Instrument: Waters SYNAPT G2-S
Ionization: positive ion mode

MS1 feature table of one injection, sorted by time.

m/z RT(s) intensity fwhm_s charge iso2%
689.5428 754 8.4e3 15 - -
802.5294 754 5.8e3 25 1 -
818.5062 754 4.7e3 37 1 -
687.5078 754 2.4e3 29 - -
826.5478 759 4.3e3 41 - -
800.5363 759 3.7e3 34 - -
763.5930 763 2.2e3 29 - -
827.5520 776 2.3e3 24 - -
103.9558 796 1.6e4 21 - -
124.0871 796 9.9e3 29 - -
144.9824 796 9.2e3 25 - -
105.9541 796 7.0e3 25 - -
146.9805 796 3.9e3 25 - -
834.5996 800 3.1e3 21 - -
808.5783 805 5.2e5 16 1 19
786.5967 805 2.8e5 16 1 20
782.5636 805 2.8e5 16 1 13
828.5471 805 2.8e5 12 1 -
824.5520 805 2.1e5 12 1 26
806.5646 805 2.0e5 16 1 -
844.5210 805 1.4e5 16 - -
760.5809 805 1.4e5 16 1 15
804.5475 805 9.8e4 21 - -
798.5363 805 9.8e4 12 1 21
756.5486 805 4.0e4 16 1 -
832.5775 805 3.6e4 16 1 -
834.5918 805 2.5e4 29 1 -
734.5641 805 2.0e4 21 1 20
780.5480 805 1.6e4 16 - -
765.4803 805 1.3e4 12 - -
779.5354 805 1.3e4 16 - -
835.6599 805 1.1e4 34 - -
818.5618 805 1.0e4 12 - -
849.5443 805 9.8e3 12 - -
725.5524 805 9.5e3 21 - -
759.4675 805 6.3e3 12 - -
809.6417 805 5.0e3 21 - -
796.5200 805 4.5e3 17 - -
813.5117 805 4.4e3 29 - -
759.5861 805 3.8e3 29 - -
815.6334 805 3.5e3 29 - -
813.6804 809 2.5e4 21 - -
787.6638 809 1.5e4 21 - -
184.0732 809 1.1e4 12 - -
703.5711 809 1.0e4 12 - -
122.9643 812 1.6e4 12 - -
137.9644 812 4.7e3 20 - -
182.9620 812 3.9e3 17 - -
758.5690 812 3.4e3 33 - -
113.9640 817 7.5e4 37 1 -
141.9589 817 1.3e4 29 - -
111.9685 821 4.2e3 28 - -
241.8832 821 3.2e3 21 - -
213.8881 821 2.6e3 25 1 23
131.9300 826 7.2e3 17 - -
133.9279 826 2.8e3 17 - -
137.9877 837 2.6e4 56 1 -
158.9615 837 4.2e3 56 1 7
275.8884 841 2.4e3 43 - -
